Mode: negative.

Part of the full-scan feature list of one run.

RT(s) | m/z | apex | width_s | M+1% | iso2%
535 | 179.057 | 9.2e4 | 13 | - | -
535 | 333.045 | 8.5e4 | 16 | - | -
535 | 336.064 | 8.4e4 | 10 | - | -
535 | 171.103 | 6.5e4 | 12 | - | -
535 | 345.068 | 6.0e4 | 6 | - | -
535 | 379.051 | 5.9e4 | 14 | - | -
535 | 413.075 | 5.9e4 | 16 | - | -
535 | 375.078 | 5.4e4 | 6 | - | -
535 | 173.070 | 5.2e4 | 9 | - | -
535 | 351.022 | 5.0e4 | 9 | - | -
535 | 446.991 | 4.7e4 | 4 | - | -
535 | 155.994 | 4.4e4 | 6 | - | -
535 | 291.053 | 4.2e4 | 9 | - | -
536 | 383.065 | 4.8e5 | 13 | 15 | -
536 | 338.046 | 1.9e5 | 15 | - | -
536 | 269.015 | 6.6e4 | 10 | - | -
536 | 686.105 | 5.6e4 | 13 | 60 | -
536 | 166.055 | 3.2e5 | 30 | - | -
536 | 319.032 | 2.4e5 | 15 | - | -
536 | 382.081 | 1.6e5 | 11 | 19 | -
536 | 409.080 | 1.2e5 | 12 | - | -
536 | 96.978 | 1.0e5 | 13 | - | -
536 | 348.075 | 9.6e4 | 10 | 9 | -
536 | 384.051 | 8.0e4 | 22 | - | -
536 | 487.095 | 6.9e4 | 12 | - | -
536 | 317.050 | 6.1e4 | 10 | - | -
536 | 101.036 | 6.1e4 | 7 | - | -
536 | 132.868 | 5.2e4 | 6 | - | -
536 | 358.016 | 4.7e4 | 6 | - | -
536 | 344.044 | 4.4e4 | 4 | - | -
538 | 145.023 | 2.7e5 | 16 | - | -
538 | 222.992 | 1.6e5 | 8 | - | -
538 | 81.046 | 1.0e5 | 9 | - | -
538 | 381.085 | 9.4e4 | 16 | - | -
538 | 247.046 | 8.4e4 | 21 | - | -
538 | 297.024 | 8.4e4 | 9 | - | -
538 | 134.046 | 8.1e4 | 7 | - | -
538 | 159.067 | 7.9e4 | 9 | - | -
538 | 227.202 | 7.4e4 | 18 | - | -
538 | 409.100 | 7.2e4 | 22 | - | -
538 | 294.084 | 6.1e4 | 15 | - | -
538 | 249.062 | 5.5e4 | 7 | - | -
538 | 277.038 | 5.2e4 | 4 | - | -
538 | 344.032 | 5.1e4 | 15 | - | -
538 | 399.024 | 4.2e4 | 9 | - | -
539 | 364.058 | 1.5e5 | 14 | - | -
539 | 367.016 | 9.0e4 | 10 | - | -
539 | 266.060 | 8.6e4 | 12 | - | -
539 | 330.047 | 7.8e4 | 21 | - | -
539 | 144.969 | 4.9e5 | 7 | - | -
539 | 401.058 | 4.7e5 | 16 | 16 | -
539 | 419.069 | 2.0e5 | 15 | - | -
539 | 351.074 | 1.9e5 | 12 | - | -
539 | 304.068 | 1.5e5 | 38 | - | -
539 | 88.988 | 1.2e5 | 27 | - | -
539 | 380.065 | 1.1e5 | 13 | 39 | -
539 | 405.030 | 7.6e4 | 12 | 35 | -
539 | 364.070 | 7.3e4 | 13 | - | -
539 | 339.047 | 7.1e4 | 13 | - | -
539 | 451.091 | 5.8e4 | 9 | - | -
539 | 361.040 | 5.6e4 | 14 | - | -
539 | 293.041 | 5.4e4 | 14 | - | -
539 | 285.025 | 4.6e4 | 6 | - | -
539 | 350.043 | 4.4e4 | 18 | - | -
539 | 395.047 | 4.3e4 | 7 | - | -
541 | 383.048 | 5.8e5 | 17 | - | -
541 | 352.070 | 3.6e5 | 26 | - | -
541 | 165.020 | 2.8e5 | 28 | - | -
541 | 233.031 | 2.3e5 | 25 | - | -
541 | 74.025 | 2.1e5 | 28 | - | -
541 | 345.028 | 1.6e5 | 15 | 7 | -
541 | 113.036 | 1.3e5 | 24 | - | -
541 | 381.049 | 1.3e5 | 16 | - | -
541 | 381.032 | 1.1e5 | 16 | - | -
541 | 112.012 | 1.0e5 | 18 | - | -
541 | 112.999 | 1.0e5 | 25 | - | -
541 | 202.973 | 1.0e5 | 12 | - | -
541 | 115.077 | 9.5e4 | 15 | - | -
541 | 427.055 | 9.4e4 | 10 | - | -
541 | 145.001 | 9.1e4 | 7 | - | -
541 | 426.071 | 8.9e4 | 10 | - | -
541 | 188.020 | 8.7e4 | 9 | - | -
541 | 148.022 | 7.9e4 | 7 | - | -
541 | 538.083 | 7.5e4 | 6 | - | -
541 | 216.994 | 7.4e4 | 9 | - | -
541 | 492.078 | 7.4e4 | 6 | - | -
541 | 379.033 | 7.1e4 | 12 | - | -
541 | 465.070 | 6.3e4 | 7 | - | -
541 | 344.980 | 6.2e4 | 12 | - | -
541 | 399.043 | 6.0e4 | 9 | - | -
541 | 444.974 | 5.4e4 | 4 | - | -
541 | 244.047 | 5.3e4 | 9 | - | -
541 | 397.044 | 5.0e4 | 9 | - | -
541 | 294.994 | 5.0e4 | 13 | - | -
541 | 309.094 | 4.2e4 | 7 | - | -
541 | 245.007 | 4.1e4 | 12 | - | -
542 | 409.044 | 2.5e5 | 12 | - | -
542 | 110.025 | 4.0e5 | 34 | - | -
542 | 76.970 | 2.3e5 | 31 | - | -
542 | 203.020 | 1.6e5 | 9 | - | -
542 | 201.041 | 1.2e5 | 10 | - | -
542 | 195.811 | 8.6e4 | 6 | - | -
542 | 406.045 | 8.4e4 | 7 | - | -
542 | 343.029 | 8.0e4 | 4 | - | -
542 | 380.048 | 7.3e4 | 13 | - | -
542 | 143.072 | 6.7e4 | 12 | - | -
542 | 422.076 | 5.0e4 | 7 | - | -
542 | 320.033 | 4.4e4 | 13 | - | -
543 | 332.044 | 5.5e4 | 9 | - | -
543 | 339.058 | 5.3e5 | 10 | 14 | -
543 | 408.060 | 4.0e5 | 16 | - | -
543 | 363.038 | 2.8e5 | 12 | - | -
543 | 435.079 | 1.9e5 | 13 | - | -
543 | 347.027 | 1.8e5 | 13 | - | -
543 | 407.045 | 1.6e5 | 6 | - | -
543 | 335.027 | 1.4e5 | 6 | - | -
543 | 130.999 | 1.3e5 | 18 | - | -
543 | 232.984 | 1.2e5 | 6 | - | -
543 | 327.034 | 1.2e5 | 7 | 15 | 85
543 | 363.057 | 1.1e5 | 9 | - | -
543 | 212.021 | 9.9e4 | 7 | - | -
543 | 391.069 | 9.7e4 | 15 | - | -
543 | 109.041 | 9.2e4 | 6 | - | -
543 | 397.027 | 8.4e4 | 6 | - | -
543 | 698.084 | 8.3e4 | 7 | - | -
543 | 408.048 | 8.1e4 | 9 | - | -
543 | 432.129 | 7.7e4 | 12 | - | -
543 | 425.087 | 7.5e4 | 14 | - | -
543 | 327.018 | 7.4e4 | 4 | - | -
543 | 333.028 | 7.3e4 | 4 | - | -
543 | 453.016 | 5.9e4 | 4 | - | -
543 | 377.054 | 5.7e4 | 9 | - | -
543 | 230.987 | 5.5e4 | 7 | - | -
543 | 396.068 | 5.5e4 | 12 | - | -
543 | 335.062 | 5.2e4 | 13 | - | -
543 | 378.074 | 5.1e4 | 7 | - | -
543 | 223.046 | 5.1e4 | 13 | - | -
543 | 445.044 | 5.0e4 | 3 | - | -
543 | 337.090 | 4.6e4 | 4 | - | -
543 | 393.069 | 4.6e4 | 18 | - | -
543 | 241.218 | 4.5e4 | 4 | - | -
543 | 275.089 | 4.5e4 | 4 | - | -
543 | 365.137 | 4.4e4 | 6 | - | -
543 | 370.061 | 4.2e4 | 9 | - | -
543 | 263.041 | 4.2e4 | 9 | - | -
545 | 341.074 | 2.8e5 | 10 | - | -
545 | 379.070 | 1.7e5 | 7 | - | -
545 | 409.010 | 5.6e4 | 12 | - | -
545 | 343.078 | 4.1e4 | 6 | - | -
545 | 102.020 | 4.0e5 | 30 | - | -
545 | 119.035 | 3.7e5 | 10 | - | -
545 | 449.075 | 2.9e5 | 7 | 23 | -
545 | 390.049 | 2.8e5 | 8 | 21 | -
545 | 389.035 | 1.8e5 | 7 | - | -
545 | 278.999 | 1.8e5 | 7 | - | -
545 | 251.078 | 1.5e5 | 7 | - | -
545 | 371.084 | 1.5e5 | 8 | 29 | -
545 | 321.081 | 1.4e5 | 16 | - | -
545 | 394.067 | 1.4e5 | 12 | - | -
545 | 86.025 | 8.5e4 | 15 | - | -
545 | 405.049 | 8.0e4 | 7 | - | -
545 | 278.003 | 7.9e4 | 4 | - | -
545 | 448.079 | 7.8e4 | 6 | - | -
545 | 360.027 | 7.7e4 | 7 | - | -
545 | 229.036 | 7.7e4 | 6 | - | -
545 | 471.100 | 7.6e4 | 6 | - | -
545 | 478.089 | 7.4e4 | 7 | - | -
545 | 295.068 | 7.4e4 | 9 | - | -
545 | 407.029 | 6.8e4 | 6 | - | -
545 | 421.064 | 6.4e4 | 9 | - | -
545 | 348.048 | 6.0e4 | 11 | - | -
545 | 372.041 | 5.8e4 | 4 | - | -
545 | 331.049 | 5.6e4 | 6 | - | -
545 | 387.035 | 5.3e4 | 10 | - | -
545 | 313.038 | 5.1e4 | 4 | - | -
545 | 262.065 | 5.1e4 | 10 | - | -
545 | 246.034 | 5.0e4 | 10 | - | -
545 | 233.155 | 4.9e4 | 4 | - | -
545 | 460.080 | 4.7e4 | 6 | - | -
545 | 410.048 | 4.5e4 | 10 | - | -
545 | 315.034 | 4.2e4 | 6 | - | -
546 | 479.086 | 1.3e5 | 10 | - | -
546 | 390.999 | 7.2e4 | 9 | - | -
546 | 445.081 | 6.8e4 | 9 | - | -
546 | 551.070 | 6.0e4 | 12 | - | -
546 | 402.049 | 5.3e4 | 7 | - | -
546 | 367.029 | 4.2e4 | 10 | - | -
546 | 201.022 | 4.8e5 | 9 | - | -
546 | 392.053 | 4.5e5 | 9 | - | -
546 | 361.023 | 3.6e5 | 7 | 6 | -
546 | 374.054 | 2.8e5 | 9 | - | -
546 | 357.028 | 2.3e5 | 10 | - | -
546 | 238.979 | 1.6e5 | 12 | - | -
546 | 441.089 | 1.5e5 | 6 | - | -
546 | 429.049 | 1.4e5 | 6 | - | -
546 | 461.075 | 1.2e5 | 7 | - | -
546 | 409.063 | 1.1e5 | 4 | - | -
548 | 544.069 | 9.1e4 | 13 | 27 | -
548 | 322.022 | 6.3e4 | 12 | - | -
548 | 335.009 | 5.5e4 | 9 | - | -
